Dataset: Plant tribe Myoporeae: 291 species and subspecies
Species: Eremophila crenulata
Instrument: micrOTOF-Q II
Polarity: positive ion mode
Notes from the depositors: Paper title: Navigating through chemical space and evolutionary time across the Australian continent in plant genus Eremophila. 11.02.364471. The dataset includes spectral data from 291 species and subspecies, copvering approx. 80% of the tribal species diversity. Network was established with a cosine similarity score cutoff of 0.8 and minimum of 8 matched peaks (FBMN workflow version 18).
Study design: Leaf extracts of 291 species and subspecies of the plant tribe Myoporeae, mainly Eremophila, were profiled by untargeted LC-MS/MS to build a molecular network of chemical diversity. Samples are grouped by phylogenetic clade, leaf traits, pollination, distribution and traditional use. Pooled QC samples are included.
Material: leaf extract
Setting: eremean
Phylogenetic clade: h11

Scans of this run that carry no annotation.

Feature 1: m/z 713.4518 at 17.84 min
#Mass INTENSITY
109.1062 11
127.1115 33
131.0833 11
175.0742 16
189.1089 9
197.1272 12
231.1384 9
243.1341 14
243.2137 16
253.1950 45
254.2026 10
255.2201 21
271.2057 50
273.2228 14
281.1844 13
283.2094 9
299.1953 100
300.2078 21
301.2156 63
302.2163 11
317.2096 34
319.2358 13
331.2247 26
332.2246 14
341.2039 20
359.2187 46
360.2181 14
377.2297 25

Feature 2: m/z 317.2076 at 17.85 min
#Mass INTENSITY
67.0532 18
69.0702 2
81.0686 8
82.0719 2
95.0827 3
105.0669 1
107.0866 1
109.1012 100
110.1044 18
161.0925 2
162.1318 1
177.0482 1
187.0704 2
189.0894 7
191.0737 3
191.1051 4
197.1400 1
203.1059 2
205.0836 2
207.1007 14
208.1036 4
219.0959 1
229.1180 2
231.0979 6
232.1059 3
245.1266 2
299.1982 2
317.2101 4

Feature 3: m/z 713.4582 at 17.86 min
#Mass INTENSITY
109.1008 7
127.1119 14
131.0817 10
185.1306 8
197.1326 12
243.1391 13
253.1946 29
254.2005 10
255.2120 16
271.2083 26
272.2073 11
273.2260 12
274.2169 9
281.1890 9
290.2213 5
299.2005 100
300.2074 20
301.2128 44
317.2165 14
318.1996 6
319.2227 20
331.2300 16
332.2251 10
335.2194 6
341.2196 15
359.2169 30
360.2278 8
377.2293 13

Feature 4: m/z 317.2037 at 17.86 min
#Mass INTENSITY
67.0541 18
68.0571 3
69.0694 4
81.0683 9
82.0720 4
95.0822 2
105.0706 2
109.1013 100
110.1037 21
121.1155 2
131.0904 2
143.0815 3
144.0925 2
145.0988 2
161.0970 4
189.0895 6
190.0978 3
207.0994 14
208.1053 7
213.0806 2
217.1202 2
229.1233 2
231.1002 7
232.1108 4
245.1216 2
246.1163 2
299.2004 2
315.1987 4

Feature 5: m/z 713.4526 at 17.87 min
#Mass INTENSITY
109.1012 7
127.1133 7
131.0845 19
145.1001 6
175.0755 8
197.1269 9
243.1371 12
253.1929 40
255.2102 14
256.2344 8
271.2033 54
272.2086 17
273.2232 13
283.2058 7
299.1987 100
300.2015 27
301.2146 33
302.2264 8
317.2076 25
318.2085 9
319.2248 28
320.2286 8
331.2249 24
332.2289 7
341.2177 10
359.2221 32
360.2267 8
377.2289 24

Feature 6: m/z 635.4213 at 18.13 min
#Mass INTENSITY
105.0688 11
107.0837 12
109.0985 11
145.1002 15
149.0974 12
161.1293 13
175.0781 10
187.1417 12
189.0913 11
189.1627 10
243.2067 9
253.1959 21
255.2084 28
261.1490 12
269.1833 10
271.2072 26
273.2202 71
274.2222 11
281.1883 28
282.1950 9
299.2010 100
300.1992 23
301.2145 98
302.2174 19
317.2096 33
318.2164 11
319.2256 49
320.2296 9

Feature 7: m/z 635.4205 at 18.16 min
#Mass INTENSITY
91.0504 8
95.0849 8
105.0708 8
109.1007 13
131.0839 10
133.1031 9
145.0964 10
159.1139 13
189.0894 11
197.1329 8
199.1472 8
245.2272 13
253.1923 42
255.2102 28
261.1450 9
271.2032 40
272.2129 12
273.2221 59
274.2229 14
281.1863 41
299.2003 100
300.2015 30
301.2168 79
302.2177 21
317.2117 28
318.2120 12
319.2271 32
320.2300 9

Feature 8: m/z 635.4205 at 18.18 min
#Mass INTENSITY
109.0991 14
131.0839 18
145.1021 12
147.1156 11
149.0945 10
157.1010 13
173.1320 11
175.1440 10
185.1345 11
197.1295 11
243.1270 13
243.2071 15
245.2224 14
253.1958 30
255.2105 34
261.1443 11
271.2030 38
272.2071 11
273.2180 69
274.2247 14
281.1866 41
299.1979 91
300.2029 26
301.2129 100
302.2146 28
317.2104 43
318.2141 13
319.2227 46

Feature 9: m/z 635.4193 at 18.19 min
#Mass INTENSITY
109.1007 11
145.1026 9
149.0929 9
149.1306 12
173.1301 9
189.0891 14
189.1630 12
203.1439 9
217.1531 9
243.1429 10
245.2271 18
253.1968 25
254.1948 10
255.2098 31
261.1480 13
263.1735 11
271.2040 55
273.2200 66
274.2285 15
281.1863 31
282.1914 12
299.2000 91
300.2016 24
301.2141 100
302.2213 17
317.2090 30
319.2264 36
320.2306 11

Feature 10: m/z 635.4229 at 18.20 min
#Mass INTENSITY
105.0688 12
133.1020 10
143.0842 15
149.1294 11
157.1011 10
159.1175 12
189.0876 10
199.1455 14
231.1369 9
243.1436 12
243.2190 11
245.2230 12
253.1965 35
254.1945 10
255.2074 28
256.2189 10
261.1431 14
271.2071 41
273.2216 59
274.2233 13
281.1922 23
299.1988 85
300.2031 23
301.2163 100
302.2177 19
317.2077 35
319.2215 30
320.2229 11

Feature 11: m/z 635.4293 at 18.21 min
#Mass INTENSITY
109.0993 18
119.0874 9
159.1181 12
161.1316 9
189.0877 10
191.1356 10
197.1307 10
199.1456 14
243.1377 10
243.2108 20
245.2224 13
253.1953 27
254.1941 10
255.2116 24
261.1635 11
271.2027 26
272.2207 13
273.2216 48
274.2248 10
281.1837 15
299.1996 100
300.2023 16
301.2139 71
302.2216 17
317.2089 24
319.2264 31
320.2365 9
619.4354 12

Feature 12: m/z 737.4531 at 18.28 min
#Mass INTENSITY
109.1020 8
123.1171 6
127.1160 12
131.0840 23
143.0883 7
147.0865 6
173.1345 8
197.1374 6
243.1349 6
253.1965 23
254.1969 6
255.2082 26
256.2178 6
271.2041 28
283.2007 28
299.1982 34
300.2006 11
301.2140 7
331.2278 7
341.2048 9
343.2349 6
344.2350 6
359.2009 8
719.4480 100
719.6428 7
720.4555 56
721.4991 8
737.4557 21

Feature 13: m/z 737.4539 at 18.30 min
#Mass INTENSITY
109.1011 17
127.1104 18
131.0871 20
185.1321 7
197.1235 9
243.1386 10
253.1960 21
254.2144 7
255.2105 28
256.2081 13
271.2086 9
272.2001 6
283.2044 12
285.1595 6
299.1992 39
300.2074 16
301.2123 8
331.2218 12
341.2000 10
343.2251 14
344.2188 6
359.2176 13
360.2161 7
659.4252 15
719.4464 100
720.4534 58
721.4636 22
737.4492 20

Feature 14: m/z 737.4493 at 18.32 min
#Mass INTENSITY
109.1014 14
127.1117 14
131.0836 16
145.1016 9
151.1190 7
171.1187 6
173.1325 8
199.1574 11
253.1969 26
254.2000 6
255.2046 27
271.2012 12
283.2013 16
284.2445 9
299.2046 21
300.2068 9
313.2045 6
331.2185 12
331.2598 11
341.2074 10
343.2294 22
359.2137 11
719.4488 100
720.4628 42
720.5696 12
721.4491 11
721.6152 7
722.5565 6

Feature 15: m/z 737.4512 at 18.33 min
#Mass INTENSITY
109.0982 7
127.1137 11
131.0852 16
143.0734 7
199.1552 8
245.1588 7
253.1949 14
254.2096 8
255.2058 20
256.2058 9
271.2143 8
281.1867 9
283.2036 25
299.2055 37
301.2125 14
315.2266 9
317.2111 10
331.2256 8
341.2087 12
341.2629 12
343.2238 15
659.3867 9
659.4465 7
719.4506 100
719.6223 8
720.4396 38
721.4699 12
737.4525 8

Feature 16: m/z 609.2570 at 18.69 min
#Mass INTENSITY
83.0833 23
121.1046 23
123.1154 25
137.1368 22
177.0970 21
201.1678 21
255.2181 21
275.1684 51
276.1642 18
280.2728 21
293.1740 34
301.2157 100
310.2365 19
319.2214 30
579.2553 20
591.2350 24

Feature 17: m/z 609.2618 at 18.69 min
#Mass INTENSITY
229.1539 3
255.2104 4
273.2253 7
275.1631 11
276.1619 3
293.1787 4
301.2106 8
319.2175 3
453.3690 3
519.2404 4
609.2686 100

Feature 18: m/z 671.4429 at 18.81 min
#Mass INTENSITY
99.0764 9
109.1067 7
127.1089 16
143.0821 7
147.1108 8
159.1115 10
185.1270 7
225.1668 7
245.2222 13
253.1869 16
255.2117 14
256.2113 7
261.2226 12
271.2092 41
272.2198 10
273.2189 20
289.2129 62
290.2198 14
299.1973 40
300.1931 9
301.2107 37
301.2628 9
317.2108 100
318.2230 25
319.2207 16
319.3040 6
335.2203 25
336.2188 12

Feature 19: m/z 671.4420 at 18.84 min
#Mass INTENSITY
109.0987 8
127.1089 10
131.0856 10
135.1146 10
185.1334 9
191.1224 9
219.1357 8
243.1401 8
243.2118 14
253.1953 9
255.2249 10
261.2209 17
271.2060 35
271.3091 7
272.2080 15
273.2189 16
274.2197 8
289.2151 49
290.2178 9
299.1990 42
300.2029 14
301.2170 37
302.2184 15
303.2263 9
317.2109 100
318.2067 18
319.2277 11
335.2187 30

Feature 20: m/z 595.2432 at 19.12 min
#Mass INTENSITY
187.1491 5
205.1378 4
595.2517 100

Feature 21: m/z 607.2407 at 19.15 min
#Mass INTENSITY
133.0732 24
159.1042 28
161.0587 29
247.1757 24
255.2237 35
273.2237 27
274.2426 27
547.2302 100
548.2816 40
579.2527 49
580.2612 41

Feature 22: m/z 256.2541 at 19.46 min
#Mass INTENSITY
67.0521 8
69.0688 18
71.0851 29
74.0576 27
75.0626 10
86.0945 9
88.0754 100
89.0804 10
97.0971 14
102.0895 70
114.0901 11
116.1093 23
144.1325 9
211.1235 7

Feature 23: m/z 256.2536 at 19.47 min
#Mass INTENSITY
69.0688 13
71.0499 6
71.0831 29
72.0523 6
74.0592 45
81.0683 13
83.0860 15
88.0742 100
95.0884 7
100.0736 15
102.0908 50
109.0971 8
114.1316 8
116.1103 28
128.0603 7
130.1250 13
158.1493 8
172.1698 9
209.1759 6
214.2152 9

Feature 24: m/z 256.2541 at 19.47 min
#Mass INTENSITY
60.0477 6
69.0692 15
71.0477 8
71.0848 22
74.0607 16
75.0626 7
82.0724 6
83.0858 19
88.0757 100
89.0775 6
97.0752 6
100.0747 6
102.0913 62
102.1223 8
116.1041 22
121.1075 6
128.1083 5
130.1156 6
133.1109 6
158.1509 12
172.1706 10
186.1778 8
194.1994 5
214.2162 5

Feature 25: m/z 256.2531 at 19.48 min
#Mass INTENSITY
58.0693 5
67.0508 4
69.0673 20
71.0496 5
71.0851 14
72.0842 3
74.0594 12
81.0659 6
83.0826 10
86.0600 8
88.0748 100
89.0777 4
97.0615 4
97.0938 4
100.0740 3
102.0919 48
111.0779 4
114.0896 6
116.1076 16
123.1121 4
130.1214 6
158.1614 3
159.1102 4
200.1913 4

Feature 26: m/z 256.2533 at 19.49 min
#Mass INTENSITY
69.0706 10
70.0749 8
71.0858 26
72.0455 8
72.0802 5
74.0588 30
81.0691 7
83.0842 14
85.0650 8
85.1004 11
86.0543 9
88.0761 100
93.0672 10
95.0845 6
100.0740 11
102.0922 81
103.0981 9
109.1011 9
116.1041 28
172.1652 8

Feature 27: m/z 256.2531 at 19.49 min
#Mass INTENSITY
67.0604 6
69.0706 10
71.0468 8
71.0841 14
72.0891 5
74.0583 18
83.0843 19
85.1006 11
88.0752 100
93.0655 4
95.0854 9
97.0988 10
100.0778 6
102.0913 57
108.1007 4
111.0827 4
116.1096 14
130.1214 7
131.0865 5
144.1335 5
145.1066 5
153.0410 4
172.1637 6
186.1891 7

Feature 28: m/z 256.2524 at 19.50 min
#Mass INTENSITY
67.0512 8
69.0706 6
70.0660 5
71.0472 12
71.0870 17
72.0420 5
74.0604 18
81.0666 9
83.0508 5
83.0834 9
88.0753 100
97.0702 8
97.1045 14
100.0722 15
102.0925 58
103.0942 6
109.1013 10
116.1098 20
130.1243 12
158.1547 11
172.1633 6
186.1804 8
214.2392 6

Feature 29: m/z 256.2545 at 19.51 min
#Mass INTENSITY
69.0678 26
71.0507 8
71.0856 28
74.0616 25
83.0828 20
83.1057 9
85.1182 9
86.0565 9
88.0750 100
91.0513 9
95.0850 9
97.0633 6
97.1035 7
100.0737 13
102.0906 49
107.0860 8
111.1133 8
116.1060 23
121.0966 7
130.1208 9
158.1492 7
186.1768 6
213.1948 9

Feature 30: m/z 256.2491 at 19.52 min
#Mass INTENSITY
69.0715 17
70.0685 7
71.0860 8
74.0568 12
81.0708 12
83.0843 9
85.0625 9
85.0991 8
86.0620 7
88.0757 100
91.0725 6
95.0840 13
97.0650 9
97.1019 8
100.0724 9
101.0785 6
102.0899 80
114.0920 5
116.1059 22
117.1084 5
130.1193 8
144.1352 9
172.1710 6
